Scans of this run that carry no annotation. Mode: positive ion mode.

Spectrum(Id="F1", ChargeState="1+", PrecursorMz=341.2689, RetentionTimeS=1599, mz=[99.0491, 117.1037, 125.1393, 135.1681, 139.1262, 149.0235, 150.1551, 179.1844, 229.1809, 257.1866, 267.3327, 269.1884, 281.3245, 283.1783, 285.2260, 287.2569, 297.1388, 299.3156, 305.3047, 307.3320, 313.3096, 323.3815], intensity=[6, 25, 5, 5, 9, 4, 18, 6, 30, 7, 70, 12, 34, 6, 39, 7, 6, 67, 5, 6, 10, 100])

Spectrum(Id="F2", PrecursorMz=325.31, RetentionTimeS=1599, mz=[95.0855, 97.1011, 99.0804, 107.0856, 109.1013, 111.0808, 111.1169, 113.0961, 115.0756, 121.1014, 123.1171, 125.0965, 125.1329, 127.1119, 129.0913, 135.1171, 137.1329, 139.1120, 141.1280, 149.1328, 151.1484, 153.1281, 157.1226, 163.1488, 165.1642, 167.1431, 177.1642, 179.1797, 181.1600, 191.1800, 193.1953, 205.1957, 249.2581, 289.2897, 307.3003, 325.3096], intensity=[10, 9, 3, 3, 15, 3, 8, 2, 2, 6, 14, 4, 5, 2, 5, 5, 7, 4, 2, 9, 6, 2, 3, 6, 3, 2, 3, 2, 2, 3, 2, 3, 3, 6, 9, 100])

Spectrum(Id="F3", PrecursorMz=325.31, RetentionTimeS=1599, mz=[95.1339, 109.1466, 123.1463, 137.1440, 149.1712, 157.1877, 163.1683, 177.2144, 181.0980, 191.2048, 205.2514, 267.2943, 269.2117, 283.2258, 307.3551, 308.3185], intensity=[6, 8, 14, 14, 7, 4, 6, 4, 7, 9, 6, 4, 6, 11, 100, 4])

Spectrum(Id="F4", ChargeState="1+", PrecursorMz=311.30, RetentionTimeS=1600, mz=[95.1087, 111.1140, 123.0852, 137.0785, 143.1066, 149.1488, 151.1485, 167.2167, 191.2064, 209.1940, 227.2074, 241.2930, 253.2509, 255.1438, 265.1777, 275.2667, 279.2889, 293.2734], intensity=[5, 5, 12, 6, 6, 10, 8, 11, 11, 4, 6, 4, 7, 7, 4, 31, 4, 100])

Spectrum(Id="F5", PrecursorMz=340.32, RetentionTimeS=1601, mz=[266.2880, 270.3210, 282.3404, 296.2974, 298.3337, 305.3251, 312.3406, 322.3409], intensity=[5, 5, 5, 5, 62, 5, 22, 100])

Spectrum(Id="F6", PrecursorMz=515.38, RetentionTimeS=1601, mz=[347.1408, 385.1930, 403.2039, 441.2559, 459.2666, 497.3200], intensity=[9, 8, 32, 48, 100, 4])

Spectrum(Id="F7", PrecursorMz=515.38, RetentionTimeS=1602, mz=[403.2715, 441.2726, 459.2655, 497.3796, 498.3360], intensity=[7, 22, 100, 24, 4])

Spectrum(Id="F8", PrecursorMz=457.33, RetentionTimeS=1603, mz=[195.1107, 331.1653, 401.2594, 439.4080], intensity=[22, 100, 19, 11])

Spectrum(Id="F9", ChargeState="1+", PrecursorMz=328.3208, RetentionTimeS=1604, mz=[95.0853, 97.1010, 109.1012, 111.1167, 123.1172, 156.1749, 212.2377, 267.2677, 268.3014, 298.3108, 300.3271, 310.3109, 311.2947, 328.3222], intensity=[9, 5, 6, 5, 5, 5, 4, 7, 4, 7, 5, 47, 72, 100])

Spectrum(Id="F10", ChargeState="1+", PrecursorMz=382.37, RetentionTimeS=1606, mz=[321.3492, 323.3755, 325.7694, 336.3888, 340.3738, 346.3411, 364.3700, 365.3118], intensity=[6, 12, 12, 30, 65, 8, 100, 17])

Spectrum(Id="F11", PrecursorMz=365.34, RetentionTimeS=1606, mz=[95.0855, 97.1011, 99.0804, 107.0856, 109.1013, 111.0804, 111.1170, 121.1013, 123.1170, 125.0962, 125.1329, 127.1120, 135.1172, 137.0966, 137.1328, 139.1119, 141.1274, 149.1329, 151.1485, 153.1276, 163.1489, 165.1642, 177.1643, 179.1430, 191.1802, 193.1954, 205.1955, 233.2265, 245.1031, 261.0980, 289.2899, 307.3002, 309.1855, 323.3318, 329.3215, 347.3306], intensity=[31, 17, 12, 6, 66, 6, 21, 14, 100, 5, 9, 10, 11, 8, 34, 6, 5, 15, 30, 5, 10, 21, 10, 5, 16, 5, 9, 8, 6, 5, 5, 44, 13, 38, 7, 34])

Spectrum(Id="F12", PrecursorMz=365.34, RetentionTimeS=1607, mz=[109.1254, 123.0952, 137.1454, 165.1664, 191.2060, 205.2423, 207.2560, 263.3255, 297.2518, 307.3393, 309.2464, 329.3554, 347.3467], intensity=[11, 19, 6, 9, 6, 8, 4, 4, 8, 25, 10, 14, 100])

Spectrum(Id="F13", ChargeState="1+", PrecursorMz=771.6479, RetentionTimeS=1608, mz=[194.9340, 230.1718, 281.1278, 433.4975, 459.3451, 460.2943, 577.5597, 599.5253, 615.5447, 641.0438, 653.5286, 659.5250, 670.5383, 683.4297, 695.4240, 699.8344, 708.7673, 711.7115, 713.5629, 714.9509, 726.9913, 729.6718, 736.5602, 753.6376, 754.7519, 762.7293], intensity=[5, 5, 4, 8, 23, 9, 6, 5, 4, 5, 4, 10, 7, 5, 4, 11, 6, 4, 11, 8, 6, 4, 100, 32, 16, 9])

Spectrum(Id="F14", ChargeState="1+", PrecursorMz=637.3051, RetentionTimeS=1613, mz=[581.3046, 628.9847], intensity=[100, 10])

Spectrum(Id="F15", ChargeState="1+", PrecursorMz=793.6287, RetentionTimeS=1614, mz=[214.2081, 343.3002, 395.3353, 406.3651, 408.2741, 467.2980, 475.5769, 484.3223, 506.8212, 508.7357, 557.5051, 563.4897, 604.4849, 606.6567, 608.6243, 619.3812, 652.6024, 657.6541, 669.8797, 674.2002, 711.8129, 716.0242, 717.6786, 719.5365, 721.5186, 722.1228, 723.4616, 733.6294, 735.5576, 750.3884, 755.6982, 758.5750, 761.8069, 775.7734, 776.6946, 777.9756], intensity=[6, 6, 8, 7, 100, 8, 7, 6, 7, 6, 9, 6, 9, 14, 39, 6, 13, 6, 8, 7, 7, 6, 10, 8, 16, 12, 7, 14, 30, 21, 7, 12, 7, 60, 27, 20])

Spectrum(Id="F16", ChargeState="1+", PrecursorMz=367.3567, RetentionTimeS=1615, mz=[95.0854, 97.1011, 99.0806, 107.0855, 109.1012, 111.1168, 113.0961, 121.1014, 123.1170, 125.0961, 125.1325, 127.1120, 135.1169, 137.1327, 141.1273, 149.1328, 151.1484, 155.1431, 163.1481, 165.1640, 167.1425, 177.1634, 179.1800, 183.1747, 191.1796, 193.1955, 205.1957, 207.2119, 225.2227, 241.2360, 269.2673, 310.3106, 322.3099, 325.3648, 349.3121, 349.3448], intensity=[42, 48, 8, 6, 76, 49, 5, 15, 100, 6, 13, 12, 14, 49, 9, 23, 38, 7, 14, 28, 5, 10, 10, 7, 14, 7, 14, 7, 5, 6, 6, 6, 20, 11, 7, 7])

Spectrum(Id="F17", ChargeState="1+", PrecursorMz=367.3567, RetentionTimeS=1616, mz=[95.0994, 109.1089, 111.1242, 123.1308, 125.1419, 137.1405, 139.1166, 151.1583, 163.1385, 165.1624, 179.1890, 191.1741, 193.2047, 205.1893, 207.1705, 225.2277, 255.2795, 293.3194, 307.2847, 311.3404, 331.3643, 349.3586, 350.3422], intensity=[8, 17, 8, 23, 9, 12, 5, 21, 4, 15, 8, 6, 13, 6, 12, 5, 4, 4, 7, 8, 26, 100, 4])

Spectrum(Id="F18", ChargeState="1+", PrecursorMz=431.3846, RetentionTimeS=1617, mz=[95.1278, 109.1395, 123.1131, 131.1034, 147.0479, 149.0779, 163.1132, 173.1082, 181.2029, 191.1317, 198.1956, 209.1158, 211.1448, 226.1437, 227.2097, 228.1569, 242.9817, 244.1233, 245.1613, 311.2809, 312.3888, 373.2913, 375.2471, 386.3138, 413.3417, 414.4136], intensity=[6, 5, 6, 6, 5, 8, 14, 35, 5, 9, 7, 15, 4, 11, 5, 29, 4, 100, 5, 15, 14, 5, 14, 5, 41, 5])

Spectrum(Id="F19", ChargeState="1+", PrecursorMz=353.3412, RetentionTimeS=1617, mz=[95.0854, 97.1011, 106.0651, 107.0855, 109.1012, 111.1168, 121.1013, 123.1170, 125.1327, 127.1119, 132.0446, 135.1172, 137.1326, 142.1594, 143.1626, 149.1328, 151.1484, 163.1485, 165.1640, 167.1430, 169.1589, 177.1643, 179.1798, 191.1799, 193.1957, 205.1951, 209.1906, 211.2061, 233.2262, 267.2676, 293.2850, 297.1615, 317.3213, 323.1403, 335.3305, 353.3409], intensity=[48, 57, 18, 12, 100, 61, 22, 95, 22, 17, 9, 26, 42, 13, 11, 45, 57, 20, 34, 8, 12, 18, 9, 40, 14, 10, 12, 11, 11, 12, 15, 21, 11, 11, 28, 29])

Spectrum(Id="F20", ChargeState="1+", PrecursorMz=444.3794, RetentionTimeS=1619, mz=[127.0916, 177.0816, 184.1990, 186.2085, 188.2204, 209.0829, 223.1516, 224.1795, 237.2012, 244.2206, 251.1918, 253.2498, 257.2259, 282.8383, 285.2843, 286.2823, 301.1973, 310.3442, 311.3412, 314.2320, 318.1505, 324.3619, 328.3492, 342.2840, 345.3331, 356.3651, 371.3728, 372.3529, 386.8912, 388.3024, 389.4042, 409.3431, 410.3949, 426.3881, 427.3251, 435.8843], intensity=[7, 17, 5, 6, 5, 5, 10, 46, 5, 8, 6, 5, 12, 8, 13, 14, 9, 5, 72, 5, 14, 7, 7, 14, 34, 12, 19, 7, 24, 37, 6, 17, 8, 93, 100, 9])

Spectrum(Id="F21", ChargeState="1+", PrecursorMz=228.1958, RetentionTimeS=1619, mz=[93.0698, 95.0854, 97.0648, 97.1010, 107.0856, 109.1012, 111.0805, 111.1170, 119.0856, 121.1014, 123.0804, 123.1169, 129.0915, 133.1013, 135.1171, 137.0963, 147.1171, 149.1324, 151.1119, 151.1484, 155.1067, 165.1639, 175.1485, 193.1590, 210.1856, 211.1696, 228.1961], intensity=[4, 48, 5, 20, 5, 49, 6, 5, 13, 4, 5, 8, 4, 18, 7, 11, 10, 8, 4, 14, 4, 4, 100, 55, 56, 27, 49])

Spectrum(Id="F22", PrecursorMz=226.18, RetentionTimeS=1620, mz=[93.0697, 95.0854, 97.0648, 107.0855, 109.1010, 111.0803, 121.1012, 125.0961, 131.0858, 135.1172, 147.1173, 149.1327, 163.1484, 173.1327, 180.1749, 181.1589, 191.1434, 198.1856, 208.1699, 209.1540, 226.1806], intensity=[2, 8, 2, 8, 2, 2, 3, 2, 5, 1, 3, 5, 16, 32, 11, 5, 13, 6, 21, 22, 100])

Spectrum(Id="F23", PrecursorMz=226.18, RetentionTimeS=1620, mz=[173.1277, 191.1211, 208.1566, 209.1433], intensity=[43, 39, 100, 59])

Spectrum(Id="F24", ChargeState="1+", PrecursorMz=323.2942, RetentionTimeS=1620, mz=[95.0854, 97.1010, 109.0648, 109.1012, 111.0806, 111.1168, 113.0598, 121.1011, 123.0805, 123.1170, 125.1326, 127.0754, 137.0964, 137.1327, 141.0912, 151.1120, 151.1483, 155.1070, 165.1276, 165.1641, 169.1225, 179.1434, 179.1798, 183.1382, 193.1588, 193.1955, 197.1542, 207.1746, 207.2109, 221.1905, 235.2059, 239.2010, 277.2895, 287.2742, 305.2845, 323.2941], intensity=[46, 24, 14, 79, 12, 24, 100, 15, 35, 80, 12, 27, 37, 68, 24, 25, 55, 34, 22, 30, 19, 25, 19, 21, 16, 17, 18, 15, 11, 15, 11, 10, 27, 15, 46, 97])

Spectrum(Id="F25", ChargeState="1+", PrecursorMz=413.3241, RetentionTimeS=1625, mz=[167.1754, 217.2105, 227.2226, 231.2174, 245.1834, 255.1446, 271.2628, 283.1440, 285.3236, 287.1786, 291.3420, 299.3405, 301.1651, 309.3290, 311.2564, 312.3904, 313.3748, 325.3357, 329.2584, 331.2301, 339.3277, 341.2214, 343.1776, 350.1193, 353.3705, 357.1654, 366.3158, 367.3810, 368.4184, 371.3690, 377.3013, 378.3604, 385.3661, 394.3576, 395.2972, 396.3850], intensity=[9, 5, 4, 5, 22, 5, 5, 7, 4, 11, 6, 7, 20, 5, 8, 5, 5, 6, 10, 7, 8, 18, 8, 7, 7, 83, 11, 7, 9, 5, 10, 6, 11, 19, 89, 100])

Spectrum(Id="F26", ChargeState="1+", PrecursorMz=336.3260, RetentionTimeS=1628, mz=[83.1184, 109.0959, 111.0499, 123.1479, 125.1662, 137.1099, 151.1324, 153.1938, 165.1483, 179.1552, 191.2249, 193.1479, 207.1517, 225.2209, 235.2374, 239.2650, 253.2646, 281.3375, 291.3158, 295.3084, 301.2858, 319.2942], intensity=[4, 8, 10, 15, 5, 6, 13, 4, 10, 6, 4, 9, 5, 7, 7, 5, 7, 7, 6, 4, 28, 100])

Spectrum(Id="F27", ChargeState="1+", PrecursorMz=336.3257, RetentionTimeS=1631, mz=[97.1264, 111.1113, 121.1429, 124.1178, 125.1670, 138.0740, 152.1404, 161.1414, 164.1621, 166.1769, 175.1469, 178.2165, 180.1912, 192.2328, 194.2284, 203.2170, 205.2300, 206.2288, 208.2259, 210.2663, 224.2497, 234.1830, 248.2993, 262.3228, 301.2873, 306.2991, 318.3257, 319.3069], intensity=[32, 19, 4, 4, 10, 12, 15, 8, 11, 24, 8, 17, 22, 21, 14, 4, 5, 22, 11, 10, 6, 17, 12, 15, 10, 17, 100, 29])

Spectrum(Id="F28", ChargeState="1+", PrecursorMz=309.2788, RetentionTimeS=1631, mz=[95.0855, 97.1011, 99.0805, 107.0854, 109.1013, 111.1168, 113.0602, 113.0961, 121.1014, 123.0806, 123.1171, 125.0960, 125.1326, 127.1118, 135.1172, 137.0967, 137.1329, 151.1122, 151.1485, 155.1069, 163.1486, 165.1277, 165.1644, 179.1435, 179.1800, 183.1384, 193.1944, 207.1747, 207.2119, 221.1905, 225.1854, 263.2736, 273.2578, 291.2692, 291.3064, 309.2794], intensity=[10, 6, 1, 1, 12, 5, 2, 1, 2, 2, 11, 1, 1, 1, 1, 2, 7, 2, 4, 2, 1, 2, 4, 2, 3, 2, 1, 2, 1, 1, 1, 2, 2, 7, 2, 100])

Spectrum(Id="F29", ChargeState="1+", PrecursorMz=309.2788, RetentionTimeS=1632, mz=[83.1031, 97.1244, 109.1088, 111.1099, 123.1142, 137.1728, 151.1679, 165.1883, 179.2126, 193.2098, 197.2208, 207.2211, 211.2101, 221.2257, 225.2463, 251.2967, 253.2583, 263.3047, 273.2933, 291.2845], intensity=[7, 10, 11, 10, 13, 12, 10, 14, 8, 7, 4, 6, 6, 5, 8, 4, 5, 15, 11, 100])

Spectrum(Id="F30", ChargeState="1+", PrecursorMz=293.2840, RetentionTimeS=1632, mz=[95.0855, 97.0648, 97.1012, 107.0856, 109.1013, 111.0805, 111.1169, 113.0963, 121.1015, 123.1171, 125.0963, 125.1327, 135.1171, 137.1329, 139.1122, 149.1329, 151.1484, 153.1280, 163.1487, 165.1640, 167.1434, 177.1644, 179.1797, 181.1591, 191.1801, 193.1948, 195.1750, 205.1957, 209.1906, 219.2114, 223.2060, 235.2431, 237.2211, 249.2582, 275.2740, 293.2845], intensity=[7, 5, 7, 4, 12, 3, 6, 1, 7, 12, 7, 2, 4, 7, 3, 8, 4, 2, 3, 3, 11, 3, 2, 3, 9, 1, 2, 2, 3, 2, 1, 2, 1, 2, 10, 100])

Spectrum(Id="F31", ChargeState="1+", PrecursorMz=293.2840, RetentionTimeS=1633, mz=[95.1032, 97.1141, 109.1157, 111.1214, 123.1027, 125.0935, 137.1067, 139.1779, 163.1931, 165.1780, 167.1340, 177.2180, 179.2108, 181.1246, 191.1705, 205.1535, 209.1760, 235.2329, 275.3083], intensity=[7, 10, 11, 7, 17, 8, 9, 4, 4, 8, 33, 9, 5, 5, 33, 7, 5, 10, 100])

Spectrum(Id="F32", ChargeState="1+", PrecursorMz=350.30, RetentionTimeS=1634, mz=[109.1103, 149.0994, 151.1928, 276.3248, 292.3540, 294.3326, 314.3501, 331.7281, 332.3771, 333.2890], intensity=[5, 8, 5, 4, 10, 9, 7, 9, 100, 99])

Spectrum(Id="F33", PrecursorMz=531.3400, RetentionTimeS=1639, mz=[109.1014, 140.1071, 250.1781, 265.1775, 377.3026, 404.2766, 419.3007, 446.3632, 473.3949, 475.2612], intensity=[4, 12, 9, 7, 9, 10, 100, 5, 6, 45])

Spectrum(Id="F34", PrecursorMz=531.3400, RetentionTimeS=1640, mz=[250.2784, 377.3046, 419.3419, 446.3933, 457.3826, 473.4198, 475.2838, 495.5486, 512.5240, 513.4868, 514.4631], intensity=[6, 9, 100, 13, 5, 10, 60, 4, 5, 44, 9])

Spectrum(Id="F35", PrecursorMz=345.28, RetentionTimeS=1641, mz=[149.0601, 173.0965, 177.0913, 201.1279, 219.1384, 289.0995, 345.2790], intensity=[3, 12, 3, 69, 5, 17, 100])

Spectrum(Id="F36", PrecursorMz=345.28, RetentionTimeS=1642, mz=[149.1289, 201.1191, 205.2353, 219.0883, 233.2306, 261.2725, 289.1288, 327.3054], intensity=[8, 100, 6, 13, 5, 5, 22, 28])

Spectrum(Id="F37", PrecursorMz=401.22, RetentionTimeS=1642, mz=[149.0600, 311.2951, 312.2984, 345.1621, 370.3690, 383.3305, 401.2246], intensity=[1, 15, 4, 14, 1, 1, 100])

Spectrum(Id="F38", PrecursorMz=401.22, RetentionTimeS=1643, mz=[311.3245, 312.3192, 345.1731, 355.4078, 365.4201, 383.3306, 384.3361], intensity=[83, 22, 100, 6, 6, 34, 9])

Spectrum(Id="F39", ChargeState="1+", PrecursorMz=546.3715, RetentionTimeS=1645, mz=[104.1065, 119.9932, 133.0851, 250.1437, 278.0840, 280.2325, 329.2614, 391.3547, 403.2020, 465.6880, 487.2761, 487.4055], intensity=[13, 9, 14, 9, 11, 12, 10, 100, 40, 16, 37, 13])

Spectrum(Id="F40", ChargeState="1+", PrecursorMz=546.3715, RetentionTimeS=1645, mz=[123.0496, 171.0434, 292.2194, 309.3011, 310.2676, 391.4061, 403.2818, 427.3244, 434.4756, 445.3740, 455.2902, 459.2960, 460.2990, 472.0532, 487.2155, 488.4678, 490.0701, 501.3897, 510.6130, 511.4405, 514.3382, 527.5040, 528.4453, 529.3642], intensity=[4, 7, 4, 8, 5, 41, 5, 5, 7, 6, 5, 32, 5, 5, 19, 13, 20, 7, 16, 22, 4, 20, 64, 100])

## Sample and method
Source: Homo sapiens
Mass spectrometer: LTQ Orbitrap Velos
Run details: time: 36 h; treatment: mock infection; method: lipidomics, positive mode, HSS T3 column, LTQ Orbitrap Velos; extract: MPLEx chloroform phase (lipids); material: primary human microvascular endothelial cells
Data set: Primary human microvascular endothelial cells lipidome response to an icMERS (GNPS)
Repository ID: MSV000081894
